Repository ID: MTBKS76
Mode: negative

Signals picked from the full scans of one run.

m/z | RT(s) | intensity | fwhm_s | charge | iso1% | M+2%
389.071 | 383 | 1.6e4 | 8 | - | - | -
527.127 | 384 | 2.3e4 | 7 | - | - | -
205.036 | 386 | 2.4e4 | 9 | - | - | -
513.111 | 388 | 1.1e5 | 7 | - | - | -
611.088 | 388 | 2.1e4 | 7 | - | - | -
397.063 | 388 | 1.6e4 | 7 | - | - | -
325.041 | 390 | 4.1e4 | 7 | - | - | -
498.103 | 391 | 6.1e4 | 6 | - | - | -
690.129 | 391 | 4.8e4 | 6 | - | - | -
191.019 | 393 | 1.3e6 | 8 | 1 | 6 | 1
383.046 | 393 | 1.1e6 | 10 | 1 | 13 | 3
575.073 | 393 | 1.1e5 | 6 | - | - | -
191.524 | 393 | 5.8e4 | 8 | - | - | -
767.099 | 393 | 4.5e4 | 6 | - | - | -
877.208 | 393 | 3.1e4 | 6 | - | - | -
391.032 | 393 | 2.8e4 | 8 | - | - | -
127.683 | 393 | 1.6e4 | 8 | - | - | -
812.157 | 394 | 8.8e4 | 8 | 1 | 24 | -
1004.183 | 394 | 5.1e4 | 6 | 1 | 43 | -
1241.268 | 394 | 2.7e4 | 8 | - | - | -
1196.212 | 394 | 2.6e4 | 6 | - | - | -
913.355 | 394 | 2.5e4 | 6 | - | - | -
620.131 | 394 | 2.3e4 | 8 | - | - | -
1049.241 | 394 | 1.8e4 | 8 | - | - | -
805.056 | 398 | 7.8e4 | 8 | 1 | 23 | -
789.083 | 398 | 4.0e4 | 10 | - | - | -
613.013 | 398 | 3.0e4 | 13 | 1 | 19 | -
627.985 | 398 | 2.7e4 | 10 | 1 | 30 | -
613.031 | 399 | 2.8e5 | 10 | 1 | 19 | 7
597.055 | 399 | 2.0e5 | 10 | 1 | 20 | -
481.024 | 399 | 5.3e4 | 12 | - | - | -
533.136 | 399 | 4.4e4 | 15 | 1 | 14 | -
711.008 | 399 | 4.1e4 | 10 | - | - | -
843.012 | 399 | 3.0e4 | 8 | - | - | -
695.034 | 399 | 2.6e4 | 10 | 1 | 22 | -
288.997 | 399 | 2.3e4 | 15 | - | - | -
1019.067 | 399 | 2.2e4 | 7 | - | - | -
1035.039 | 399 | 1.9e4 | 7 | - | - | -
421.003 | 401 | 2.2e5 | 13 | 1 | 13 | 6
405.029 | 401 | 2.0e5 | 13 | 1 | 13 | -
635.013 | 401 | 6.4e4 | 14 | 1 | 19 | -
650.987 | 401 | 4.1e4 | 12 | 1 | 19 | 14
827.039 | 401 | 4.1e4 | 10 | 1 | 26 | -
811.065 | 401 | 2.6e4 | 10 | 1 | 21 | -
619.038 | 401 | 2.5e4 | 16 | 1 | 19 | -
442.985 | 401 | 1.8e4 | 21 | - | - | -
503.006 | 401 | 1.6e4 | 12 | - | - | -
362.997 | 408 | 4.9e4 | 28 | 1 | 11 | -
347.023 | 408 | 4.6e4 | 31 | 1 | 11 | -
577.008 | 408 | 1.7e4 | 24 | 1 | 20 | -
519.001 | 415 | 1.6e4 | 37 | 1 | 16 | -
304.992 | 466 | 2.5e4 | 84 | 1 | 9 | 7
460.996 | 466 | 1.9e4 | 54 | 1 | 13 | 6
289.018 | 473 | 3.6e4 | 64 | - | - | -
445.022 | 476 | 1.6e4 | 49 | - | - | -
361.039 | 491 | 3.4e4 | 21 | 1 | 11 | -
377.013 | 491 | 1.6e4 | 21 | 1 | 13 | 7
433.061 | 497 | 2.3e4 | 27 | 1 | 14 | 3
205.035 | 499 | 2.1e4 | 36 | 1 | 7 | -
659.396 | 516 | 2.0e4 | 113 | 1 | 36 | 6
1145.693 | 529 | 2.0e4 | 117 | - | - | -
383.046 | 543 | 1.1e6 | 7 | 1 | 13 | -
191.019 | 543 | 1.0e6 | 10 | 1 | 6 | 1
575.073 | 543 | 8.2e4 | 7 | - | - | -
191.524 | 543 | 5.6e4 | 7 | - | - | -
127.683 | 543 | 2.4e4 | 5 | - | - | -
620.131 | 543 | 2.3e4 | 7 | - | - | -
767.100 | 543 | 2.2e4 | 7 | - | - | -
877.209 | 543 | 1.8e4 | 5 | - | - | -
666.138 | 544 | 2.3e4 | 7 | - | - | -
613.016 | 546 | 5.8e4 | 10 | 1 | 20 | 20
789.083 | 546 | 5.5e4 | 10 | 1 | 29 | -
627.985 | 546 | 2.2e4 | 10 | - | - | -
597.055 | 547 | 2.7e5 | 9 | 1 | 19 | 6
405.029 | 547 | 2.5e5 | 11 | 1 | 13 | -
613.033 | 547 | 8.0e4 | 9 | 1 | 24 | 14
421.003 | 547 | 7.2e4 | 11 | 1 | 14 | 6
811.065 | 547 | 5.1e4 | 7 | 1 | 28 | 8
827.035 | 547 | 3.0e4 | 9 | 1 | 27 | -
805.054 | 547 | 2.5e4 | 9 | 1 | 31 | -
1021.348 | 547 | 1.7e4 | 18 | 1 | 39 | -
628.993 | 547 | 1.6e4 | 10 | - | - | -
619.038 | 549 | 5.4e4 | 9 | 1 | 21 | -
635.013 | 549 | 3.4e4 | 12 | 1 | 22 | -
427.011 | 549 | 1.6e4 | 11 | - | - | -
419.045 | 555 | 4.4e4 | 16 | 1 | 13 | 3
205.035 | 558 | 2.9e4 | 35 | 1 | 8 | -
433.061 | 563 | 2.2e4 | 26 | 1 | 15 | 3
317.049 | 579 | 1.9e4 | 13 | 1 | 9 | -
375.055 | 579 | 1.6e4 | 16 | 1 | 13 | -
629.186 | 613 | 1.8e4 | 16 | 1 | 26 | 5
273.023 | 636 | 1.9e4 | 37 | - | - | -
554.146 | 636 | 1.7e4 | 17 | 1 | 24 | -
433.060 | 638 | 1.9e5 | 24 | 1 | 15 | 3
411.078 | 638 | 9.2e4 | 13 | 1 | 16 | 2
661.085 | 638 | 5.1e4 | 15 | 1 | 21 | 6
449.034 | 638 | 4.7e4 | 24 | 1 | 14 | 5
639.104 | 638 | 3.9e4 | 13 | 1 | 21 | 5
655.066 | 638 | 2.4e4 | 15 | 1 | 19 | 14
677.061 | 638 | 2.1e4 | 13 | 1 | 22 | 10
455.042 | 638 | 1.9e4 | 29 | 1 | 16 | -
205.035 | 650 | 1.0e5 | 28 | 1 | 6 | -
293.124 | 770 | 1.7e4 | 14 | 1 | 13 | -
529.304 | 834 | 6.6e4 | 13 | 1 | 29 | 4
629.185 | 850 | 3.2e4 | 11 | 1 | 27 | 6
443.193 | 1004 | 9.3e4 | 14 | 1 | 22 | 3
343.104 | 1097 | 1.8e4 | 18 | 1 | 15 | -
817.206 | 1135 | 6.4e4 | 13 | 1 | 35 | 11
771.200 | 1135 | 5.2e4 | 13 | 1 | 37 | 10
325.093 | 1157 | 1.1e5 | 16 | 1 | 16 | 1
371.099 | 1157 | 8.9e4 | 16 | 1 | 16 | 1
353.088 | 1157 | 6.8e4 | 73 | 1 | 17 | 2
651.195 | 1157 | 4.3e4 | 13 | 1 | 30 | 6
393.081 | 1157 | 4.3e4 | 16 | 1 | 17 | 1
545.063 | 1157 | 2.5e4 | 16 | 1 | 22 | 61
679.190 | 1157 | 2.3e4 | 16 | 1 | 32 | 7
674.204 | 1157 | 1.8e4 | 16 | 1 | 34 | -
673.177 | 1157 | 1.8e4 | 13 | - | - | -
447.151 | 1173 | 2.6e4 | 18 | 1 | 20 | 3
707.184 | 1234 | 1.1e5 | 11 | 1 | 36 | 8
729.166 | 1234 | 4.3e4 | 11 | 1 | 32 | 10
191.056 | 1234 | 3.8e4 | 14 | 1 | 7 | -
573.058 | 1234 | 3.0e4 | 16 | 1 | 26 | 58
702.199 | 1234 | 2.4e4 | 16 | 1 | 38 | 6
595.040 | 1234 | 2.3e4 | 14 | 1 | 25 | 62
176.544 | 1234 | 1.6e4 | 16 | 2 | 16 | -
353.088 | 1235 | 3.3e5 | 16 | 1 | 17 | 2
421.075 | 1235 | 6.1e4 | 16 | 1 | 17 | 2
375.070 | 1235 | 3.9e4 | 16 | 1 | 17 | -
399.094 | 1235 | 2.0e4 | 16 | 1 | 16 | -
325.093 | 1257 | 2.4e4 | 19 | 1 | 17 | -
755.207 | 1260 | 2.7e4 | 11 | 1 | 34 | 9
431.193 | 1312 | 1.1e5 | 19 | 1 | 23 | 3
499.181 | 1312 | 1.6e4 | 19 | 1 | 24 | 4
351.130 | 1330 | 6.2e4 | 19 | 1 | 15 | 1
355.104 | 1336 | 5.3e4 | 19 | 1 | 17 | 1
353.088 | 1341 | 2.5e4 | 14 | 1 | 15 | 4
903.245 | 1399 | 1.7e4 | 12 | 1 | 42 | 12
377.182 | 1507 | 5.0e4 | 17 | 1 | 19 | -
741.189 | 1521 | 5.0e5 | 51 | 1 | 35 | 10
855.185 | 1523 | 3.7e4 | 46 | 1 | 33 | -
370.596 | 1523 | 2.2e4 | 49 | 2 | 34 | -
809.179 | 1523 | 2.2e4 | 46 | 1 | 33 | 11
693.353 | 1525 | 3.3e4 | 47 | 1 | 40 | 10
1029.152 | 1565 | 1.7e4 | 13 | 1 | 47 | 67
741.188 | 1567 | 4.4e6 | 11 | 1 | 37 | 10
855.186 | 1567 | 2.7e5 | 11 | 1 | 39 | 12
370.596 | 1567 | 2.0e5 | 11 | 2 | 38 | -
809.180 | 1567 | 1.4e5 | 11 | 1 | 40 | 10
777.168 | 1567 | 1.2e5 | 11 | 1 | 39 | 27
961.163 | 1567 | 1.2e5 | 11 | 1 | 41 | 69
247.066 | 1567 | 1.0e5 | 11 | 3 | 35 | -
1090.305 | 1567 | 3.4e4 | 11 | 1 | 49 | 21
823.117 | 1567 | 2.4e4 | 11 | 1 | 30 | -
871.152 | 1567 | 2.3e4 | 11 | 1 | 39 | 11
923.174 | 1567 | 2.2e4 | 11 | 1 | 40 | -
821.119 | 1567 | 2.1e4 | 11 | 1 | 36 | -
917.157 | 1567 | 2.1e4 | 13 | 1 | 47 | -
877.168 | 1567 | 1.8e4 | 15 | 1 | 34 | -
1112.291 | 1567 | 1.6e4 | 9 | 2 | 132 | -
1314.604 | 1572 | 4.3e4 | 12 | 1 | 66 | 26
679.800 | 1572 | 2.0e4 | 10 | 2 | 62 | -
539.176 | 1572 | 2.0e4 | 13 | 1 | 24 | -
471.188 | 1574 | 7.1e4 | 16 | 1 | 26 | 4
693.352 | 1583 | 1.8e5 | 15 | 1 | 41 | 9
1146.696 | 1583 | 2.7e4 | 1069 | - | - | -
1145.692 | 1608 | 3.7e4 | 1069 | - | - | -
348.103 | 1629 | 3.3e4 | 1058 | - | - | -
725.195 | 1648 | 1.5e5 | 49 | 1 | 35 | 9
771.201 | 1650 | 3.2e4 | 37 | 1 | 38 | 11
645.125 | 1670 | 1.7e4 | 42 | 1 | 32 | 30
723.141 | 1672 | 6.2e4 | 48 | 1 | 33 | 8
655.154 | 1672 | 3.6e4 | 40 | 1 | 28 | 7
829.119 | 1672 | 2.4e4 | 48 | 1 | 39 | 65
677.136 | 1674 | 3.6e4 | 44 | 1 | 28 | 7
725.194 | 1694 | 1.5e6 | 13 | 1 | 35 | 9
771.201 | 1694 | 5.4e5 | 11 | 1 | 34 | 9
839.191 | 1694 | 1.2e5 | 11 | 1 | 34 | 10
945.169 | 1694 | 7.4e4 | 11 | 1 | 42 | 68
793.185 | 1694 | 6.8e4 | 11 | 1 | 35 | 11
362.599 | 1694 | 6.8e4 | 11 | 2 | 35 | -
761.174 | 1694 | 6.5e4 | 11 | 1 | 33 | 29
241.734 | 1694 | 3.3e4 | 11 | 3 | 32 | -
385.602 | 1694 | 2.3e4 | 11 | 2 | 27 | -
855.157 | 1694 | 2.3e4 | 11 | 1 | 32 | 14
597.184 | 1700 | 3.9e4 | 12 | 1 | 30 | 8
300.028 | 1714 | 7.2e4 | 16 | - | - | -
609.173 | 1714 | 4.8e4 | 13 | - | - | -
713.113 | 1714 | 2.4e4 | 21 | - | - | -
609.104 | 1714 | 2.0e4 | 13 | 1 | 25 | -
655.153 | 1716 | 9.9e5 | 14 | 1 | 30 | 7
785.112 | 1716 | 6.1e4 | 19 | 1 | 37 | 18
152.288 | 1716 | 2.5e4 | 13 | - | - | -
739.108 | 1716 | 2.2e4 | 19 | 1 | 25 | -
699.180 | 1716 | 1.9e4 | 16 | - | - | -
609.197 | 1716 | 1.6e4 | 14 | - | - | -
609.146 | 1717 | 1.0e7 | 14 | 1 | 28 | 7
1219.303 | 1717 | 1.2e6 | 9 | 1 | 62 | 24
723.141 | 1717 | 5.3e5 | 19 | 1 | 32 | 9
304.574 | 1717 | 5.0e5 | 14 | 2 | 27 | -
